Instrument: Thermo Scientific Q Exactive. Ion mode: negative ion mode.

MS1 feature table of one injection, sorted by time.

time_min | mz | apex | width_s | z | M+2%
1.26 | 275.114 | 2.7e5 | 6 | - | -
1.26 | 201.113 | 2.7e5 | 7 | - | -
1.26 | 219.087 | 2.5e5 | 10 | - | -
1.26 | 191.092 | 2.3e5 | 7 | - | -
1.26 | 257.139 | 1.9e5 | 10 | - | -
1.26 | 253.145 | 1.8e5 | 10 | - | -
1.26 | 257.103 | 1.3e5 | 7 | - | -
1.26 | 125.097 | 1.3e5 | 7 | - | -
1.26 | 197.082 | 1.1e5 | 10 | - | -
1.26 | 351.166 | 1.1e5 | 9 | - | -
1.26 | 219.124 | 1.1e5 | 6 | - | -
1.26 | 393.213 | 1.1e5 | 3 | - | -
1.26 | 125.061 | 1.1e5 | 9 | - | -
1.26 | 373.187 | 1.1e5 | 10 | - | -
1.26 | 207.139 | 1.0e5 | 11 | - | -
1.26 | 161.936 | 1.0e5 | 6 | - | -
1.26 | 307.140 | 9.2e4 | 7 | - | -
1.26 | 139.076 | 8.8e4 | 9 | - | -
1.27 | 173.045 | 3.8e5 | 9 | - | -
1.27 | 138.988 | 3.3e5 | 10 | - | -
1.27 | 412.192 | 2.5e5 | 6 | - | -
1.27 | 187.061 | 2.2e5 | 10 | - | -
1.27 | 133.051 | 2.0e5 | 9 | - | -
1.27 | 283.028 | 2.0e5 | 12 | - | -
1.27 | 189.077 | 1.6e5 | 11 | - | -
1.27 | 231.124 | 1.5e5 | 6 | - | -
1.27 | 235.119 | 1.4e5 | 7 | - | -
1.27 | 143.035 | 1.3e5 | 12 | - | -
1.27 | 166.014 | 1.0e5 | 11 | - | -
1.27 | 156.912 | 9.0e4 | 6 | - | -
1.27 | 125.036 | 9.0e4 | 12 | - | -
1.27 | 338.999 | 8.7e4 | 7 | - | -
1.27 | 156.067 | 7.6e4 | 13 | - | -
1.27 | 127.051 | 7.2e4 | 19 | - | -
1.27 | 203.092 | 3.3e5 | 9 | - | -
1.27 | 456.182 | 3.2e5 | 6 | - | -
1.27 | 157.871 | 2.4e5 | 11 | - | -
1.27 | 220.996 | 1.6e5 | 13 | - | -
1.27 | 90.028 | 1.5e5 | 13 | - | -
1.27 | 118.030 | 9.8e4 | 13 | - | -
1.27 | 115.921 | 9.6e4 | 13 | - | -
1.27 | 135.051 | 8.7e4 | 11 | - | -
1.27 | 185.045 | 7.9e4 | 8 | - | -
1.27 | 300.009 | 6.6e4 | 6 | - | -
1.28 | 182.922 | 1.5e5 | 3 | - | -
1.28 | 224.023 | 1.3e5 | 9 | - | -
1.28 | 484.213 | 1.1e5 | 5 | - | -
1.28 | 163.040 | 9.8e4 | 17 | - | -
1.28 | 139.020 | 8.8e4 | 21 | - | -
1.28 | 368.977 | 7.1e4 | 5 | - | -
1.29 | 161.082 | 3.2e5 | 9 | - | -
1.29 | 236.971 | 2.7e5 | 13 | - | -
1.29 | 127.997 | 2.3e5 | 14 | - | -
1.29 | 147.066 | 2.2e5 | 9 | - | -
1.29 | 158.989 | 1.5e5 | 16 | - | -
1.29 | 103.957 | 1.4e5 | 7 | - | -
1.29 | 83.001 | 1.2e5 | 14 | - | -
1.29 | 235.974 | 1.1e5 | 13 | - | -
1.29 | 179.919 | 1.1e5 | 5 | - | -
1.29 | 144.992 | 8.9e4 | 11 | - | -
1.29 | 142.051 | 8.8e4 | 12 | - | -
1.29 | 127.015 | 8.5e4 | 10 | - | -
1.29 | 123.009 | 7.3e4 | 14 | - | -
1.29 | 249.027 | 7.2e4 | 7 | - | -
1.29 | 125.024 | 7.0e4 | 11 | - | -
1.29 | 139.015 | 5.5e4 | 16 | - | -
1.29 | 263.113 | 5.4e4 | 7 | - | -
1.29 | 156.945 | 5.2e4 | 4 | - | -
1.30 | 171.958 | 3.0e5 | 7 | - | -
1.30 | 84.028 | 2.6e5 | 17 | - | -
1.30 | 117.019 | 2.5e5 | 27 | - | -
1.30 | 149.945 | 2.0e5 | 7 | - | -
1.30 | 115.004 | 1.7e5 | 10 | - | -
1.30 | 130.051 | 1.5e5 | 14 | - | -
1.30 | 173.956 | 1.3e5 | 6 | - | -
1.30 | 387.026 | 1.2e5 | 7 | - | -
1.30 | 130.061 | 1.2e5 | 16 | - | -
1.30 | 146.046 | 1.2e5 | 7 | - | -
1.30 | 144.916 | 1.1e5 | 6 | - | -
1.30 | 124.040 | 9.3e4 | 13 | - | -
1.30 | 188.101 | 6.5e4 | 3 | - | -
1.30 | 159.056 | 6.2e4 | 14 | - | -
1.30 | 155.035 | 6.0e4 | 13 | - | -
1.30 | 155.083 | 5.7e4 | 17 | - | -
1.30 | 177.092 | 5.5e4 | 7 | - | -
1.30 | 88.040 | 5.4e4 | 18 | - | -
1.30 | 225.150 | 5.1e4 | 4 | - | -
1.30 | 142.996 | 4.7e4 | 4 | - | -
1.30 | 133.014 | 4.4e4 | 2 | - | -
1.31 | 129.019 | 3.6e5 | 10 | - | -
1.31 | 173.082 | 2.9e5 | 11 | - | -
1.31 | 178.815 | 2.8e5 | 5 | - | -
1.31 | 169.849 | 2.1e5 | 5 | - | -
1.31 | 176.817 | 2.0e5 | 6 | - | -
1.31 | 158.082 | 1.8e5 | 12 | - | -
1.31 | 314.946 | 1.7e5 | 10 | - | -
1.31 | 381.009 | 1.7e5 | 8 | - | -
1.31 | 110.025 | 1.6e5 | 13 | - | -
1.31 | 328.984 | 1.5e5 | 7 | - | -
1.31 | 92.034 | 1.5e5 | 14 | - | -
1.31 | 345.015 | 1.4e5 | 8 | - | -
1.31 | 169.051 | 1.0e5 | 11 | - | -
1.31 | 164.072 | 8.2e4 | 17 | - | -
1.31 | 172.040 | 7.9e4 | 13 | - | -
1.31 | 187.905 | 7.6e4 | 6 | - | -
1.31 | 166.051 | 7.5e4 | 15 | - | -
1.31 | 160.070 | 7.4e4 | 6 | - | -
1.31 | 152.047 | 6.9e4 | 11 | - | -
1.31 | 140.036 | 6.8e4 | 11 | - | -
1.31 | 180.812 | 6.7e4 | 3 | - | -
1.31 | 181.014 | 6.5e4 | 7 | - | -
1.31 | 186.113 | 6.0e4 | 9 | - | -
1.31 | 171.020 | 5.1e4 | 12 | - | -
1.32 | 178.880 | 1.9e5 | 6 | - | -
1.32 | 167.851 | 1.7e5 | 5 | - | -
1.32 | 172.098 | 9.9e4 | 14 | - | -
1.32 | 100.926 | 9.3e4 | 8 | - | -
1.32 | 201.822 | 9.1e4 | 3 | - | -
1.32 | 83.050 | 8.4e4 | 5 | - | -
1.32 | 180.879 | 8.1e4 | 5 | - | -
1.32 | 203.930 | 8.0e4 | 3 | - | -
1.32 | 199.824 | 7.2e4 | 3 | - | -
1.32 | 102.020 | 6.6e4 | 5 | - | -
1.32 | 156.998 | 5.9e4 | 7 | - | -
1.32 | 165.067 | 5.9e4 | 10 | - | -
1.32 | 89.051 | 5.6e4 | 9 | - | -
1.32 | 365.031 | 5.4e4 | 3 | - | -
1.33 | 114.936 | 3.0e5 | 15 | - | -
1.33 | 84.951 | 2.4e5 | 8 | - | -
1.33 | 131.035 | 1.3e5 | 22 | - | -
1.33 | 83.049 | 1.0e5 | 16 | - | -
1.33 | 178.051 | 9.4e4 | 9 | - | -
1.33 | 126.936 | 9.1e4 | 9 | - | -
1.33 | 239.033 | 8.8e4 | 8 | - | -
1.33 | 75.029 | 6.2e4 | 14 | - | -
1.33 | 180.813 | 6.2e4 | 2 | - | -
1.33 | 88.012 | 5.6e4 | 6 | - | -
1.33 | 134.036 | 5.3e4 | 5 | - | -
1.33 | 316.979 | 5.3e4 | 4 | - | -
1.34 | 100.946 | 3.1e5 | 7 | - | -
1.34 | 104.021 | 2.3e5 | 14 | - | -
1.34 | 161.045 | 1.2e5 | 19 | - | -
1.34 | 72.993 | 1.2e5 | 14 | - | -
1.34 | 112.015 | 9.9e4 | 13 | - | -
1.34 | 74.024 | 8.9e4 | 36 | - | -
1.34 | 159.030 | 5.9e4 | 9 | - | -
1.34 | 125.043 | 5.0e4 | 3 | - | -
1.34 | 112.004 | 4.5e4 | 3 | - | -
1.35 | 144.045 | 3.2e5 | 15 | - | -
1.35 | 333.091 | 2.2e5 | 6 | - | -
1.35 | 314.975 | 2.2e5 | 16 | - | -
1.35 | 159.869 | 2.1e5 | 9 | - | -
1.35 | 94.972 | 1.8e5 | 16 | - | -
1.35 | 202.029 | 1.2e5 | 14 | - | -
1.35 | 140.919 | 8.6e4 | 7 | - | -
1.35 | 182.046 | 8.2e4 | 22 | - | -
1.35 | 90.019 | 7.0e4 | 13 | - | -
1.35 | 97.931 | 3.6e4 | 3 | - | -
1.36 | 192.049 | 1.7e5 | 10 | - | -
1.36 | 183.005 | 1.5e5 | 13 | - | -
1.36 | 116.935 | 1.4e5 | 15 | - | -
1.36 | 142.917 | 1.1e5 | 7 | - | -
1.36 | 205.072 | 7.9e4 | 16 | - | -
1.36 | 167.046 | 4.4e4 | 5 | - | -
1.37 | 232.975 | 1.1e5 | 11 | - | -
1.37 | 243.992 | 1.0e5 | 7 | - | -
1.37 | 182.009 | 8.0e4 | 12 | - | -
1.37 | 816.575 | 7.4e4 | 17 | - | -
1.37 | 84.022 | 6.0e4 | 9 | - | -
1.37 | 120.987 | 5.3e4 | 22 | - | -
1.37 | 238.968 | 5.2e4 | 4 | - | -
1.37 | 74.988 | 5.1e4 | 7 | - | -
1.37 | 88.998 | 4.3e4 | 6 | - | -
1.38 | 427.169 | 1.9e5 | 10 | - | -
1.38 | 83.050 | 7.4e4 | 4 | - | -
1.38 | 138.031 | 3.8e4 | 3 | - | -
1.39 | 119.947 | 3.7e5 | 4 | - | -
1.39 | 393.278 | 2.5e5 | 13 | - | -
1.39 | 163.840 | 1.9e5 | 3 | - | -
1.39 | 165.837 | 1.8e5 | 16 | - | -
1.39 | 367.243 | 1.8e5 | 15 | - | -
1.39 | 121.944 | 1.3e5 | 3 | - | -
1.39 | 395.275 | 9.2e4 | 12 | - | -
1.39 | 868.606 | 4.9e4 | 3 | - | -
1.40 | 219.855 | 1.2e5 | 10 | - | -
1.40 | 191.857 | 9.4e4 | 3 | - | -
1.41 | 189.861 | 3.8e5 | 5 | - | -
1.41 | 221.852 | 1.3e5 | 10 | - | -
1.41 | 143.868 | 1.0e5 | 2 | - | -
1.41 | 266.804 | 9.3e4 | 6 | - | -
1.41 | 187.861 | 8.5e4 | 7 | - | -
1.41 | 270.798 | 8.4e4 | 2 | - | -
1.41 | 179.842 | 6.8e4 | 5 | - | -
1.41 | 864.575 | 6.0e4 | 16 | - | -
1.41 | 198.975 | 5.5e4 | 5 | - | -
1.41 | 99.047 | 3.9e4 | 5 | - | -
1.42 | 203.799 | 2.9e5 | 7 | - | -
1.42 | 366.250 | 1.2e5 | 15 | - | -
1.42 | 268.801 | 1.2e5 | 9 | - | -
1.42 | 170.848 | 1.1e5 | 5 | - | -
